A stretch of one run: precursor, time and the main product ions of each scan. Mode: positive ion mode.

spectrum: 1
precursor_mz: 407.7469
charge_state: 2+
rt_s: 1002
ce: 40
mzs: [86.0967, 478.3264, 184.0732, 124.9997, 245.7091, 92.0761, 189.0059, 71.0733, 250.4732, 356.7642, 92.8510, 149.0122, 144.2545]
intensities: [999, 606, 395, 257, 180, 177, 176, 176, 174, 167, 163, 163, 146]

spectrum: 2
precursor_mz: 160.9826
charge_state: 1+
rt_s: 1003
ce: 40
mzs: [120.0558, 132.9901, 96.9415]
intensities: [999, 583, 457]

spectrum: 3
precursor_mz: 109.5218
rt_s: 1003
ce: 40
mzs: [87.0040, 74.9977, 84.0027, 96.0091, 98.0134, 71.9404, 77.9989, 69.0446, 86.0066]
intensities: [999, 231, 201, 199, 149, 86, 69, 69, 46]

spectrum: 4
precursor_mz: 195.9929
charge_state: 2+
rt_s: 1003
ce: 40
mzs: [155.9743, 125.9642, 102.9482, 149.9615, 67.9352, 143.9748, 68.9430, 85.9454, 180.2369, 83.3439, 72.9374, 137.8899, 65.2714, 97.0083]
intensities: [999, 781, 620, 358, 290, 247, 244, 208, 188, 179, 173, 167, 165, 161]

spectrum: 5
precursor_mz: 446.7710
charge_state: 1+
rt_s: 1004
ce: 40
mzs: [86.0963, 184.0731, 124.9991, 91.0573, 71.0731, 431.5183, 384.7125, 166.9055, 194.8101, 85.0436, 54.9946, 190.8106]
intensities: [999, 722, 291, 280, 254, 232, 192, 186, 184, 184, 171, 162]

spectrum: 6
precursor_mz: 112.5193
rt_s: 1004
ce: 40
mzs: [98.0073, 89.0018, 108.8667, 92.1225, 51.0422]
intensities: [999, 329, 165, 155, 145]

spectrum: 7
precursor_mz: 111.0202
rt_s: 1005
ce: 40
mzs: [97.0096, 88.0043, 87.0041, 98.0073, 62.0748, 60.0869]
intensities: [999, 776, 188, 114, 100, 100]

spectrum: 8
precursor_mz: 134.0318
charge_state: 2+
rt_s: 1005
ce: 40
mzs: [99.0060, 90.0006, 100.0058, 101.5086, 98.5081, 119.9572, 98.0073, 91.0006, 110.5138, 137.9673, 108.0115, 89.0022, 89.5030, 113.0167]
intensities: [999, 583, 330, 323, 229, 224, 218, 179, 159, 156, 149, 148, 134, 120]

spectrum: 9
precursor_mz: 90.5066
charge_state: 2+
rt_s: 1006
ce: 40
mzs: [151.3646, 67.9610, 128.1989, 176.3176, 61.9686, 50.7534]
intensities: [999, 954, 944, 862, 821, 775]

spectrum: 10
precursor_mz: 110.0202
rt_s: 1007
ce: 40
mzs: [87.0038, 97.0096, 88.0044]
intensities: [999, 987, 599]

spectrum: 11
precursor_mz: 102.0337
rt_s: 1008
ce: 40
mzs: [60.0447, 59.0606, 61.0398, 61.0479]
intensities: [999, 130, 71, 50]

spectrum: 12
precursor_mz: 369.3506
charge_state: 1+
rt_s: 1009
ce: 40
mzs: [81.0699, 95.0856, 147.1173, 161.1323, 109.1014, 369.3490, 93.0699, 105.0696, 119.0855, 69.0701, 67.0545, 55.0545, 79.0542, 124.0872]
intensities: [999, 779, 711, 691, 590, 561, 555, 520, 481, 468, 462, 394, 378, 359]

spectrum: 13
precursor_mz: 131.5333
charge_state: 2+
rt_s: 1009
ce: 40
mzs: [97.0096, 88.0041, 99.5121, 98.0072, 115.9638, 108.5175, 133.9745, 89.0018, 106.0146, 116.9719, 100.5100, 138.9800, 111.0201, 117.9592]
intensities: [999, 616, 295, 258, 203, 168, 164, 138, 130, 83, 60, 47, 46, 42]

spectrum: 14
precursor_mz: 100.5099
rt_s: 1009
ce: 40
mzs: [60.0447, 59.0606]
intensities: [999, 117]

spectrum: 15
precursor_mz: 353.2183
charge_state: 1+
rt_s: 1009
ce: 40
mzs: [230.1386, 148.0868, 124.0867, 223.8259]
intensities: [999, 682, 303, 64]

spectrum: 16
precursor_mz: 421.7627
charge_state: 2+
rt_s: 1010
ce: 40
mzs: [86.0965, 506.3613, 184.0734, 189.0061, 163.0159, 124.9997, 507.3625, 71.0728, 174.9904, 337.1654, 131.0001, 167.0372, 98.9836, 116.9843]
intensities: [999, 600, 304, 261, 251, 221, 206, 206, 199, 195, 74, 67, 63, 62]

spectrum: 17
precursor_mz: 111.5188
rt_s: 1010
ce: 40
mzs: [97.0093, 98.0070, 88.0043, 103.8785]
intensities: [999, 439, 262, 100]

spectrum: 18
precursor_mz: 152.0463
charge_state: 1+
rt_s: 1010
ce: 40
mzs: [97.0095, 88.0042, 98.0071, 115.9637, 89.0020, 111.0201, 133.9743, 106.0145, 116.9718, 112.0177, 117.9594, 138.9797, 78.9987, 100.0140]
intensities: [999, 926, 258, 257, 246, 233, 177, 100, 92, 73, 70, 62, 54, 47]

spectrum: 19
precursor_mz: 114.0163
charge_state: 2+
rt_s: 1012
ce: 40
mzs: [74.0598, 99.0057, 91.0009, 71.0291, 90.0008, 80.0340, 100.0060, 82.5368, 69.0702, 97.2879, 71.0409, 79.1000, 60.0447, 141.4089]
intensities: [999, 907, 691, 493, 285, 273, 263, 255, 160, 149, 145, 141, 140, 140]

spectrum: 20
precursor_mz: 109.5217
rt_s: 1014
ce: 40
mzs: [87.0040, 96.0093, 74.9975, 84.0032, 98.0134, 69.0447, 71.9402, 86.0065]
intensities: [999, 236, 177, 137, 121, 102, 98, 66]

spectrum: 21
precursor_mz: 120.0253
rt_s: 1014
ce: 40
mzs: [60.0447, 93.0450, 52.0189]
intensities: [999, 146, 91]

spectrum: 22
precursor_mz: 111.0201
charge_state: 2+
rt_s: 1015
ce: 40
mzs: [97.0096, 88.0044, 88.5030, 115.9638, 189.3408, 99.5123, 113.3291, 107.2921, 98.0070, 101.7621, 51.5951, 51.8402, 57.6994, 74.2839]
intensities: [999, 877, 224, 224, 172, 157, 156, 155, 153, 149, 144, 143, 139, 137]

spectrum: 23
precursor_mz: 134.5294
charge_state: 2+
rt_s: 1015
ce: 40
mzs: [99.0059, 100.0058, 90.0008, 101.5085, 91.0007, 102.5086, 119.9571, 137.9672, 110.5137, 121.9571, 108.0113, 109.0113, 113.0168, 120.9651]
intensities: [999, 608, 566, 408, 287, 222, 215, 176, 170, 144, 125, 118, 99, 98]

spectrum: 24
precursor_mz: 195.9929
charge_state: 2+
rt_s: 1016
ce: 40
mzs: [155.9743, 178.9902, 149.9614, 68.9427, 125.9637, 72.9370, 51.9404, 131.9508, 336.6476, 175.7395, 151.2059, 79.7371, 84.9374, 300.5395]
intensities: [999, 781, 422, 345, 310, 299, 257, 213, 213, 202, 196, 194, 191, 189]

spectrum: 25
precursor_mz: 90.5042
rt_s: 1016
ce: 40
mzs: [67.9685, 67.0572, 77.9932, 61.9864, 57.0278, 67.9090, 82.0435, 53.8989, 72.0283, 87.0827, 62.9980, 82.0119, 82.9202, 74.0334]
intensities: [999, 819, 814, 773, 756, 746, 730, 726, 706, 686, 684, 672, 643, 635]

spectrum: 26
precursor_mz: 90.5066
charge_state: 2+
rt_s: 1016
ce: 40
mzs: [92.0757, 82.2745, 76.1090, 150.0019, 179.2255, 170.3109, 131.8621, 117.0764, 93.3181]
intensities: [999, 536, 486, 469, 461, 452, 447, 427, 375]

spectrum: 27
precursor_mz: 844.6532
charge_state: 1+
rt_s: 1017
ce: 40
mzs: [184.0731, 86.0966, 124.9997, 786.5929, 71.0728, 527.6919, 297.1558, 60.0810, 241.7404, 89.0480, 186.9526]
intensities: [999, 587, 269, 61, 51, 46, 45, 45, 43, 41, 41]

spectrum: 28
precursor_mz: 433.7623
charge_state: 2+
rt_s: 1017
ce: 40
mzs: [77.0417, 86.0965, 91.0575, 506.3615, 93.0368, 79.0209, 184.0735, 124.9997, 411.2154, 75.0262, 71.0729, 61.0108, 163.0151, 140.9842]
intensities: [999, 848, 642, 634, 625, 347, 314, 295, 295, 238, 217, 210, 186, 105]

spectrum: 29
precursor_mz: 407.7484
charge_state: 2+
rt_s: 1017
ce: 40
mzs: [86.0964, 184.0724, 796.6685, 124.9996, 554.6192, 57.0038, 398.4584, 239.3070, 125.8812, 73.8004, 167.8622, 237.6290, 70.7400, 151.9060]
intensities: [999, 775, 604, 590, 511, 492, 462, 447, 438, 437, 436, 421, 417, 415]

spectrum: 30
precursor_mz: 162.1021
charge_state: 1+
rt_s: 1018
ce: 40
mzs: [162.1015, 132.9907, 122.0709, 51.9576, 159.1430]
intensities: [999, 251, 206, 129, 125]

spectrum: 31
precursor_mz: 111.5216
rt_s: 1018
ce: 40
mzs: [97.0094, 88.0043, 98.0072, 89.0017, 106.0147]
intensities: [999, 757, 294, 211, 148]

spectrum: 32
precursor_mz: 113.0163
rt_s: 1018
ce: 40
mzs: [98.0072, 99.0060, 71.0603]
intensities: [999, 348, 252]

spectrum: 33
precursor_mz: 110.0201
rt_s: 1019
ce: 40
mzs: [87.0042, 97.0096, 88.0045, 96.0091, 74.9975]
intensities: [999, 762, 305, 272, 256]

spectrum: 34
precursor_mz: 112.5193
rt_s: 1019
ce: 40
mzs: [89.0021, 98.0075, 71.0608, 90.0013, 65.0400]
intensities: [999, 518, 314, 230, 190]

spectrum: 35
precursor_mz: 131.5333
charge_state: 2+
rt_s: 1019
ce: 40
mzs: [97.0096, 88.0041, 99.5121, 98.0072, 115.9638, 108.5174, 89.0020, 106.0146, 133.9744, 116.9719, 100.5099, 117.9594, 97.5114, 138.9797]
intensities: [999, 579, 307, 260, 237, 160, 154, 151, 148, 87, 72, 56, 52, 50]

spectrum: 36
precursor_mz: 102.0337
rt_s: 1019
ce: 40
mzs: [60.0447, 59.0606, 61.0479, 61.0398]
intensities: [999, 115, 56, 50]

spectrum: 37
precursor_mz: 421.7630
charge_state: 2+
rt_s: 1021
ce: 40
mzs: [92.0762, 259.6233, 102.0114, 192.3399, 102.8709, 71.6269, 60.7709]
intensities: [999, 648, 639, 610, 581, 570, 565]

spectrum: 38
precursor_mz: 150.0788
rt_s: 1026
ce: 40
mzs: [67.0291, 68.0325]
intensities: [999, 73]

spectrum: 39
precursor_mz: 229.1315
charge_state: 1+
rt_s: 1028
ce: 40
mzs: [188.1059, 187.0970, 65.0261, 147.0792, 106.0524, 146.0717, 219.9574, 132.0625, 157.0858]
intensities: [999, 693, 530, 456, 366, 100, 79, 76, 73]

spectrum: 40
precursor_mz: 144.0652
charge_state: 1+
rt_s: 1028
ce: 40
mzs: [85.0284, 144.0656, 101.3217, 85.2805, 54.7403]
intensities: [999, 244, 105, 98, 94]

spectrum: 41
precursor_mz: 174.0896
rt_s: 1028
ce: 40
mzs: [92.0370, 174.0900, 65.0261, 133.0634, 106.0528, 52.0186, 147.0791, 132.0559]
intensities: [999, 386, 247, 231, 109, 72, 47, 45]

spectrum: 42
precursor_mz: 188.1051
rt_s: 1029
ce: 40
mzs: [65.0264, 147.0791, 188.1053, 106.0528, 71.8898, 105.0455]
intensities: [999, 561, 326, 265, 156, 129]

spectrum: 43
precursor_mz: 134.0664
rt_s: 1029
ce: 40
mzs: [93.0448, 94.0524, 84.0318, 69.0210]
intensities: [999, 581, 123, 40]

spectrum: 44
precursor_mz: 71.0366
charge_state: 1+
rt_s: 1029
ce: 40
mzs: [71.0364, 55.0182, 53.0026, 71.0328, 54.8566, 50.6987]
intensities: [999, 843, 185, 146, 134, 133]

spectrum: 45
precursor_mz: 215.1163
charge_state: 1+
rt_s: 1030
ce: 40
mzs: [92.0371, 174.0902, 173.0821, 136.0237]
intensities: [999, 875, 529, 499]

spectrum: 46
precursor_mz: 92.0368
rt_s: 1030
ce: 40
mzs: [52.0186, 65.0263, 66.0341]
intensities: [999, 74, 46]

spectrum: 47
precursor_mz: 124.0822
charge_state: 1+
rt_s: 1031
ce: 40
mzs: [82.0525, 83.0559]
intensities: [999, 87]

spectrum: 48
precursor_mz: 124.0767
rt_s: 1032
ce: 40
mzs: [82.0524, 83.0559]
intensities: [999, 78]

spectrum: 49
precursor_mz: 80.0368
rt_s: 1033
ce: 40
mzs: [54.0341, 80.0369, 52.0186, 53.0264]
intensities: [999, 117, 71, 67]

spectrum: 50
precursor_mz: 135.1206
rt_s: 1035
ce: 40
mzs: [93.0446, 94.0528, 84.0319, 68.0371]
intensities: [999, 428, 110, 82]

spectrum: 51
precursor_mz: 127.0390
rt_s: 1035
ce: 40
mzs: [84.0555, 57.0339, 67.0544]
intensities: [999, 237, 138]

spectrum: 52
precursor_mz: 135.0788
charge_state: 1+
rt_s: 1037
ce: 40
mzs: [93.0446, 94.0526, 135.0795, 84.0319, 68.0371]
intensities: [999, 532, 198, 95, 85]

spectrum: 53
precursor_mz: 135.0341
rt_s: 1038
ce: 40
mzs: [93.0446, 94.0525, 84.0319, 68.0371]
intensities: [999, 583, 129, 67]

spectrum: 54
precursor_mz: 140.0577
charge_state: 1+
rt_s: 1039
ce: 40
mzs: [140.0581, 81.0210, 99.0317, 136.1738]
intensities: [999, 788, 107, 94]

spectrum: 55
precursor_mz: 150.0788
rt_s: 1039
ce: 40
mzs: [67.0291, 68.0326]
intensities: [999, 66]

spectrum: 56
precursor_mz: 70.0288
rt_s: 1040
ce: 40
mzs: [70.0288, 55.0180, 58.9333]
intensities: [999, 12, 6]

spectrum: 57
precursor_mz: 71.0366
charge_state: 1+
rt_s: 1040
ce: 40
mzs: [71.0366, 55.0183, 52.9482, 55.9594]
intensities: [999, 136, 14, 14]

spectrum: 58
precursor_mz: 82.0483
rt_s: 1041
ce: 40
mzs: [54.0341, 55.0376]
intensities: [999, 87]

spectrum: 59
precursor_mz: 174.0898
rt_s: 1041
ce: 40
mzs: [133.0629, 132.0559, 98.3663, 115.9749, 66.6054]
intensities: [999, 922, 784, 749, 719]

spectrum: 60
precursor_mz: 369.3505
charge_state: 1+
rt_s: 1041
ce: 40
mzs: [303.8988, 276.2745, 306.6962, 63.2939, 94.1422]
intensities: [999, 973, 865, 842, 830]

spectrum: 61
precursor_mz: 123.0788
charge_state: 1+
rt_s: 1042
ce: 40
mzs: [82.0524]
intensities: [999]

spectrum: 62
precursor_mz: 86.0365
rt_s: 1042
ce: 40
mzs: [55.6768, 66.6179]
intensities: [999, 978]

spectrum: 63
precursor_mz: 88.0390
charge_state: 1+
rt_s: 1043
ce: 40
mzs: [83.5412, 51.4209, 58.1805]
intensities: [999, 944, 898]

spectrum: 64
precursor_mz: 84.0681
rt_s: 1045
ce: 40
mzs: [69.0449, 84.0683, 56.0497, 55.0544]
intensities: [999, 72, 64, 40]

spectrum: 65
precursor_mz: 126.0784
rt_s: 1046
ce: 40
mzs: [67.0418, 84.0554, 97.0758, 55.0545]
intensities: [999, 941, 691, 558]

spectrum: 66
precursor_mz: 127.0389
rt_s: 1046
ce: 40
mzs: [67.0416, 81.4847, 55.5566, 67.6677, 87.9574, 55.6615]
intensities: [999, 903, 864, 855, 841, 822]

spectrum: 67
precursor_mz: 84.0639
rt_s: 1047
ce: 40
mzs: [69.0448]
intensities: [999]

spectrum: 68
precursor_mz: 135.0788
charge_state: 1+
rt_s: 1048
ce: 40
mzs: [93.0445, 94.0528, 135.0793, 84.0319, 68.0371]
intensities: [999, 487, 237, 106, 64]

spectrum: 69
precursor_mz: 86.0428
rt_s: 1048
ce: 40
mzs: [86.0429, 77.9538]
intensities: [999, 303]

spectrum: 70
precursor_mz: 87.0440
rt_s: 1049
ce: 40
mzs: [84.0189]
intensities: [999]

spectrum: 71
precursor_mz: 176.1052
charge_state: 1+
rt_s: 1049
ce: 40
mzs: [134.0714, 79.0000, 68.6731, 82.5250, 75.1302]
intensities: [999, 559, 558, 553, 478]

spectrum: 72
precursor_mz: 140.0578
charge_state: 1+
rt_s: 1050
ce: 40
mzs: [140.0580, 81.0210, 99.0316, 53.4985, 69.5350, 66.1981]
intensities: [999, 981, 121, 86, 78, 69]

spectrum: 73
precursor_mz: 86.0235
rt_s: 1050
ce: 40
mzs: [62.7539, 69.1145, 86.0239, 57.5170, 73.5711]
intensities: [999, 975, 969, 931, 914]

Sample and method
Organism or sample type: Canis lupus familiaris
Acquired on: Thermo Q Exactive Orbitrap
Run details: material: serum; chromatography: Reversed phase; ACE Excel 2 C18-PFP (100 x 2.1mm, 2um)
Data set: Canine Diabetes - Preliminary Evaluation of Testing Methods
